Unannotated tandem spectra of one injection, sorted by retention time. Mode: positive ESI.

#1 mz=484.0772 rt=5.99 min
158.092 10
365.147 12
410.137 10
446.095 14
447.098 11
448.095 16
464.344 8
482.078 69
482.190 19
484.074 100

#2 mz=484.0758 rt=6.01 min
139.091 11
324.082 8
365.142 16
446.103 25
447.111 10
448.101 21
482.078 74
482.201 9
482.269 9
484.077 100

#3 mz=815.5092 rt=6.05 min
174.139 12
355.226 14
355.281 18
356.278 20
507.285 12
530.748 13
735.512 14
812.485 14
813.504 16
815.508 100

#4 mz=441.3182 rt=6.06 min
165.035 4
217.062 4
271.153 5
309.170 4
392.732 4
395.142 4
402.159 4
424.111 4
439.338 5
441.318 100

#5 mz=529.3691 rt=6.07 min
150.124 12
163.044 8
165.045 9
187.121 7
240.107 8
365.209 8
392.653 8
404.249 8
440.200 8
529.370 100

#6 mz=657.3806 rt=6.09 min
285.200 8
429.173 14
469.280 27
470.272 13
618.678 8
622.286 8
654.207 12
655.257 13
655.293 13
657.379 100

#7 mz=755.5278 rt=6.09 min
109.066 11
175.088 11
297.143 11
448.309 11
475.701 11
484.070 12
664.844 11
753.218 13
753.427 12
755.527 100

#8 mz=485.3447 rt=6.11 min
365.146 2
446.101 2
448.102 7
450.100 3
482.080 8
482.127 2
483.082 5
483.134 3
483.190 2
485.345 100

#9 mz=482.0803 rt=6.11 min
137.070 25
139.087 24
178.159 17
217.200 14
446.102 17
448.095 24
463.358 32
479.094 31
480.118 16
482.078 100

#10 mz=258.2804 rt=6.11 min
112.080 10
148.046 12
179.194 12
199.991 8
201.192 10
205.115 9
220.125 10
240.274 12
256.295 9
258.278 100

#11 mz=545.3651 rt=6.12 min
162.032 9
213.120 8
227.068 9
369.164 9
458.262 8
466.333 10
491.002 9
542.351 12
543.185 8
545.363 100

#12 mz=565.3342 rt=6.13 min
315.194 15
375.212 20
431.292 13
443.314 24
444.308 10
487.357 9
503.338 12
504.341 9
521.362 17
565.335 100

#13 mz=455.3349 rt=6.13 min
136.062 84
165.109 92
184.105 92
194.047 82
195.107 84
241.163 84
349.201 84
397.301 85
421.193 89
455.337 100

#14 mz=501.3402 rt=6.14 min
155.078 8
203.145 8
236.099 8
359.218 7
455.858 8
491.253 8
498.219 8
498.301 8
499.347 8
501.340 100

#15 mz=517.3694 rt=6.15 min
105.067 7
133.112 7
136.111 7
253.035 7
333.156 11
337.269 10
395.309 11
515.262 29
515.321 22
517.369 100

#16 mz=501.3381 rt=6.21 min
133.066 11
158.963 11
359.213 11
400.134 13
422.200 10
454.075 11
485.350 13
498.221 11
498.252 13
501.340 100

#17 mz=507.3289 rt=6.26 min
133.086 10
156.105 4
198.129 6
243.124 7
253.868 4
327.199 8
422.230 4
450.114 5
505.313 6
507.327 100

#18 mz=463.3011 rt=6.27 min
131.083 9
215.017 8
337.168 16
340.743 8
371.109 8
383.191 9
403.221 10
421.192 16
422.194 8
463.301 100

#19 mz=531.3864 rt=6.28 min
95.052 2
141.125 2
292.097 2
318.091 3
403.235 3
432.199 2
528.283 2
529.317 2
529.368 40
531.386 100

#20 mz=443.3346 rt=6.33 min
441.319 58
441.411 3
443.333 100

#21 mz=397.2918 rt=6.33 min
102.019 3
119.091 5
137.123 3
207.113 3
271.154 6
298.242 3
305.183 3
324.806 3
348.108 3
397.293 100

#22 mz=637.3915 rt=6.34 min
361.198 20
515.370 14
516.378 10
575.390 29
576.395 14
577.407 6
593.395 11
616.283 7
634.448 9
637.391 100

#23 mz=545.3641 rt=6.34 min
175.154 10
236.164 16
287.258 11
403.228 13
489.995 18
507.186 12
529.366 13
542.344 18
543.355 10
545.364 100

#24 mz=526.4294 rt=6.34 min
105.067 44
241.218 44
285.244 44
327.201 92
417.700 34
507.388 41
509.371 47
509.403 59
524.412 67
526.428 100

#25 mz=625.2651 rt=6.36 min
461.207 15
475.204 16
524.236 17
551.225 24
553.236 23
561.417 20
587.162 15
608.253 16
623.416 22
625.262 100

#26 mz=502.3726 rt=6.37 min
139.095 25
359.208 48
412.773 24
421.186 26
443.153 24
466.051 30
468.045 41
485.344 100
499.347 25
500.366 42

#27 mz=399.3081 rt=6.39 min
119.086 2
121.067 2
127.037 2
171.028 2
197.089 2
227.068 2
271.151 2
396.304 3
397.292 40
399.308 100

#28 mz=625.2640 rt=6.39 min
286.312 8
551.225 26
552.239 15
553.244 12
554.246 17
561.408 8
580.424 7
589.175 8
623.410 20
625.262 100

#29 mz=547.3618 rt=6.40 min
203.182 17
271.186 17
361.900 17
370.143 17
503.323 23
529.361 20
540.004 18
545.280 20
545.364 100
547.362 44

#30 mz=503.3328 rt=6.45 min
155.072 11
190.122 9
198.130 13
242.249 9
379.164 11
415.177 20
466.044 15
485.343 16
501.339 100
503.335 48

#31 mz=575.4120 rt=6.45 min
101.997 11
145.092 11
292.233 10
352.205 10
433.143 10
537.716 11
572.215 14
573.200 15
573.385 11
575.409 100

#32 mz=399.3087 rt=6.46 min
397.292 11
399.308 100

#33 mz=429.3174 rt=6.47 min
105.075 4
117.010 5
167.030 5
199.120 5
205.127 7
231.138 5
257.212 7
324.150 5
374.124 5
429.318 100

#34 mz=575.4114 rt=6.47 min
221.136 11
229.157 10
255.160 11
296.680 11
321.119 12
392.708 12
456.717 11
554.388 10
573.387 21
575.410 100

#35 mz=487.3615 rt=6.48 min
485.346 27
487.362 100

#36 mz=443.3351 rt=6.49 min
441.318 16
443.335 100

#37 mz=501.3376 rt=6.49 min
222.981 11
233.066 10
379.158 16
397.163 9
398.190 10
408.729 10
457.274 10
485.337 17
499.358 12
501.338 100

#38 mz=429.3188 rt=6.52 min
175.017 5
211.096 4
262.099 4
280.117 4
298.180 4
350.087 4
396.119 5
408.213 4
427.298 4
429.319 100

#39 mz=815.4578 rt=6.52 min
317.197 16
398.113 11
441.247 17
442.248 22
469.288 12
619.446 11
735.459 71
736.466 45
813.492 10
815.457 100

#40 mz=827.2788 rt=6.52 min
490.163 25
590.173 16
707.233 32
709.236 26
710.242 17
735.230 100
736.236 42
737.227 38
738.237 18
827.272 37

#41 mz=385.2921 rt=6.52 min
138.127 5
184.051 6
207.064 6
218.175 5
243.064 6
321.251 6
365.156 5
376.716 5
383.409 5
385.293 100

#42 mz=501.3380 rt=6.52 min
153.069 19
268.140 13
379.157 15
382.177 13
420.192 15
431.157 13
456.113 15
456.213 16
499.263 15
501.336 100

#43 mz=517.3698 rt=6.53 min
102.019 9
109.099 9
167.146 10
254.141 10
431.264 9
458.365 10
464.229 14
479.105 9
497.357 12
517.369 100

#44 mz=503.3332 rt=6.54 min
143.085 11
327.209 18
371.249 13
379.164 23
431.297 12
460.314 14
500.262 16
501.251 16
501.340 71
503.335 100

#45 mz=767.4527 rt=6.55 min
100.080 15
148.053 13
201.189 13
257.209 27
313.270 14
441.244 33
763.509 13
763.545 16
765.434 18
767.453 100

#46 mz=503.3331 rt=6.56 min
177.093 11
187.148 10
203.068 10
379.161 13
385.200 11
459.299 25
485.337 14
500.356 19
501.335 100
503.334 82

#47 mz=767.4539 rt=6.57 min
257.210 43
392.093 15
441.245 40
567.273 20
568.279 18
583.429 19
763.529 23
765.441 33
765.533 17
767.451 100

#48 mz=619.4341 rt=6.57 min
387.395 14
405.410 19
406.410 18
423.421 19
441.430 14
459.440 78
460.444 16
617.311 14
617.350 15
619.439 100

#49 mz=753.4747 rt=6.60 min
128.045 7
257.209 10
260.012 7
327.185 6
335.221 10
441.243 22
442.254 11
553.295 11
751.520 15
753.473 100

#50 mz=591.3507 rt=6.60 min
385.244 11
433.359 10
470.328 10
487.337 15
529.370 11
530.351 14
570.360 10
588.381 9
589.387 19
591.351 100

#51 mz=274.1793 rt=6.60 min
121.986 9
135.085 9
183.075 8
189.042 20
196.098 10
209.102 8
217.062 9
233.064 25
255.253 9
274.178 100

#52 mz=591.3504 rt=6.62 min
319.188 6
376.218 7
404.256 7
417.259 9
445.258 14
469.329 14
529.352 15
547.353 17
589.388 21
591.348 100

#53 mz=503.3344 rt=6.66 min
160.122 4
207.156 4
274.179 8
283.206 4
327.212 6
331.309 4
451.226 4
459.296 5
501.341 17
503.335 100

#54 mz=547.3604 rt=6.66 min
109.100 17
257.212 97
277.214 21
341.273 11
351.254 28
503.326 18
533.420 50
534.426 12
545.369 31
547.358 100

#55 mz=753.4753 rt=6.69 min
183.173 2
257.211 5
335.216 2
339.195 2
441.245 18
442.248 7
553.296 9
554.294 3
751.517 4
753.475 100

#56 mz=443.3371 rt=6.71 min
441.319 1
443.336 100

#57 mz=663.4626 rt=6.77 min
135.114 7
211.130 7
219.158 7
273.004 8
286.308 10
377.328 10
378.326 8
403.241 9
482.353 7
663.464 100

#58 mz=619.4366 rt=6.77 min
127.078 9
275.040 8
313.267 8
326.174 8
405.405 12
441.429 8
459.439 9
523.313 8
578.158 8
619.437 100

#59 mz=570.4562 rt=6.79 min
284.702 15
371.224 21
372.231 18
453.358 27
454.351 17
495.265 18
553.427 61
554.440 25
568.302 23
570.456 100

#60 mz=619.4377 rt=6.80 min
177.167 7
313.275 14
346.147 7
349.175 7
361.162 7
405.414 7
459.443 9
566.360 8
581.210 7
619.439 100

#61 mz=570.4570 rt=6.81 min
133.089 31
177.107 29
371.230 62
372.238 17
453.353 38
454.348 21
526.153 21
553.431 68
554.435 45
570.456 100

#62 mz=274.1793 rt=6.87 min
139.055 3
145.019 6
161.067 6
183.078 11
189.039 9
207.058 3
219.099 3
223.168 3
233.070 9
274.180 100

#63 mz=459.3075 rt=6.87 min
153.047 16
252.165 21
257.208 11
304.047 13
367.009 13
379.159 13
426.056 13
428.051 15
457.344 63
459.310 100

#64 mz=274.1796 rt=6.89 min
113.013 3
145.019 5
161.066 8
183.078 8
189.045 6
233.069 13
234.070 3
234.896 4
252.165 3
274.180 100

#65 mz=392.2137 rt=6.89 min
145.045 9
195.123 32
196.121 12
243.098 13
354.081 18
365.166 13
366.175 12
377.326 100
390.053 10
392.209 14

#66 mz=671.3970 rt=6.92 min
167.050 12
274.180 18
384.723 13
406.951 12
415.154 17
458.765 14
475.762 13
497.308 39
669.195 14
671.400 100

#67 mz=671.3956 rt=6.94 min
182.914 9
195.124 9
239.241 11
252.165 14
274.185 13
415.157 11
497.310 27
498.312 14
669.289 12
671.397 100

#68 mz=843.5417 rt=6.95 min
259.038 11
313.281 10
369.223 22
459.302 10
473.655 10
497.311 23
808.009 12
839.584 10
841.533 26
843.544 100

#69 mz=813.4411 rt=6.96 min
159.035 12
183.083 11
441.245 18
569.333 17
649.390 27
691.403 13
733.449 14
734.455 36
735.457 26
813.443 100

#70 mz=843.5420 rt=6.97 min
259.037 8
341.170 8
369.224 11
383.314 8
399.301 8
497.302 10
641.384 8
840.513 12
841.525 32
843.544 100

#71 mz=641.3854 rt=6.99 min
235.082 22
313.278 17
413.173 19
441.362 16
469.279 33
470.281 26
575.404 19
639.381 15
639.440 16
641.383 100

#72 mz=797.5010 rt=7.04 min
351.211 6
352.209 8
399.309 6
447.315 6
469.275 19
570.285 11
637.458 7
795.487 12
795.701 7
797.502 100

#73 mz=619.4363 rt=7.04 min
204.088 13
322.275 31
331.056 15
407.233 15
534.247 13
603.500 14
616.322 13
617.336 46
617.395 19
619.437 100

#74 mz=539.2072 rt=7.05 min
245.178 17
279.140 23
281.148 22
465.256 26
466.249 14
501.234 15
503.235 41
505.226 19
537.207 91
539.206 100

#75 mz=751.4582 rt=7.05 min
211.064 3
333.204 4
441.244 17
442.245 6
465.377 4
551.279 11
552.281 4
747.512 4
748.525 3
751.458 100

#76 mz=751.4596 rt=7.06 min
257.211 2
333.204 4
441.246 17
442.247 4
551.277 2
748.455 2
748.530 3
749.455 2
749.521 2
751.461 100

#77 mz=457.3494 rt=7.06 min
206.083 3
229.145 5
275.199 3
277.111 3
285.242 5
316.234 3
430.075 4
439.344 3
455.332 10
457.350 100

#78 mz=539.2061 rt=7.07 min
279.138 28
281.137 41
467.253 18
468.263 18
501.234 34
503.228 48
505.221 35
523.413 20
537.207 92
539.207 100

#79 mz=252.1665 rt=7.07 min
145.018 9
161.064 30
163.064 7
182.083 7
207.058 9
230.154 12
231.111 7
231.162 15
233.075 16
252.167 100

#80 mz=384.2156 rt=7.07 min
158.997 13
284.131 10
316.197 12
325.203 10
331.160 22
343.215 14
349.170 26
354.715 14
367.178 14
384.217 100

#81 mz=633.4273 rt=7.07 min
145.097 7
211.122 6
235.149 8
255.195 7
334.691 6
457.321 8
493.267 7
630.933 8
631.416 25
633.429 100

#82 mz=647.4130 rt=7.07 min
203.053 10
285.241 6
384.716 7
428.125 6
484.400 15
485.360 12
645.246 10
645.377 6
645.412 7
647.411 100

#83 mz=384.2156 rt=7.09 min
158.993 9
257.213 11
324.197 11
331.154 16
332.163 8
333.196 9
349.169 51
367.181 12
368.180 9
384.216 100

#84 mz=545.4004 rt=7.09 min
275.198 4
327.231 3
349.231 3
498.503 4
506.255 4
531.406 4
542.213 4
543.207 10
543.363 4
545.400 100

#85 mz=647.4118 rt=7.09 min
203.053 10
285.245 9
286.246 7
343.239 6
484.392 7
485.358 9
486.370 8
645.256 5
645.337 5
647.412 100

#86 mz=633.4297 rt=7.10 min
162.102 6
215.087 6
274.180 15
285.239 8
289.210 6
291.129 6
329.224 8
631.263 10
631.416 49
633.430 100

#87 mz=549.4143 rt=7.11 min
257.210 9
275.202 6
503.326 8
504.329 4
531.405 12
532.409 3
546.406 19
547.361 100

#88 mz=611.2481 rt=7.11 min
145.099 14
393.349 16
411.363 17
429.374 20
533.218 29
549.250 20
561.206 19
594.236 14
609.268 73
611.244 100

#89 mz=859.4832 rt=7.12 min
158.996 19
399.312 17
469.276 15
648.312 12
761.474 14
779.481 15
780.497 12
813.471 20
856.495 14
859.477 100

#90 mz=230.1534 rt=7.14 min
119.034 10
139.051 32
145.019 14
169.122 9
186.958 13
188.102 11
189.044 13
207.063 12
208.142 10
230.153 100

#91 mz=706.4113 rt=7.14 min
349.235 17
426.312 14
485.324 21
486.323 21
487.319 15
503.332 17
531.405 23
644.407 21
645.413 21
706.412 100

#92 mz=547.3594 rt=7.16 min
135.118 5
191.043 6
233.069 5
503.326 17
504.332 8
507.238 6
544.470 8
545.135 5
545.399 100
547.361 77

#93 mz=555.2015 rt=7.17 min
261.171 17
263.173 10
295.135 13
297.141 14
299.145 16
487.360 26
488.363 12
521.219 11
553.203 64
555.203 100

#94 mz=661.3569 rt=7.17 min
186.106 8
253.187 8
340.093 9
370.174 8
436.134 8
522.321 9
541.426 14
622.337 9
658.440 17
661.350 100

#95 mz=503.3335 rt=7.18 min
459.298 5
460.303 3
501.376 100
503.334 87

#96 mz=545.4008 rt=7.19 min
191.106 7
225.072 5
253.181 5
473.437 6
489.483 5
498.994 6
503.322 20
542.210 9
543.391 9
545.402 100

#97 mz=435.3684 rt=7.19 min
133.087 12
143.069 4
177.112 11
183.210 6
195.128 4
239.149 69
240.149 4
271.266 5
421.350 100
422.353 15

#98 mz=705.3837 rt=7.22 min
157.045 20
239.143 19
422.356 13
505.668 15
687.312 14
691.922 15
703.137 16
703.194 14
703.403 15
705.382 100

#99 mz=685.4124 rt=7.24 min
177.128 3
313.272 4
429.171 9
497.307 15
498.310 5
507.363 15
603.445 9
604.455 3
683.193 3
685.413 100

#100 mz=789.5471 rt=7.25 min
173.017 9
191.026 9
334.213 8
434.119 8
729.526 11
730.545 11
785.445 34
786.446 21
787.471 12
789.546 100

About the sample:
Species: Cyanobacteria
Acquired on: maXis
Preparation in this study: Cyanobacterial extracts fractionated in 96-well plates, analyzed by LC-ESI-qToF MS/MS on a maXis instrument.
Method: LC-ESI-qToF MS/MS, maXis
Data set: Cyanobacteria
Accession: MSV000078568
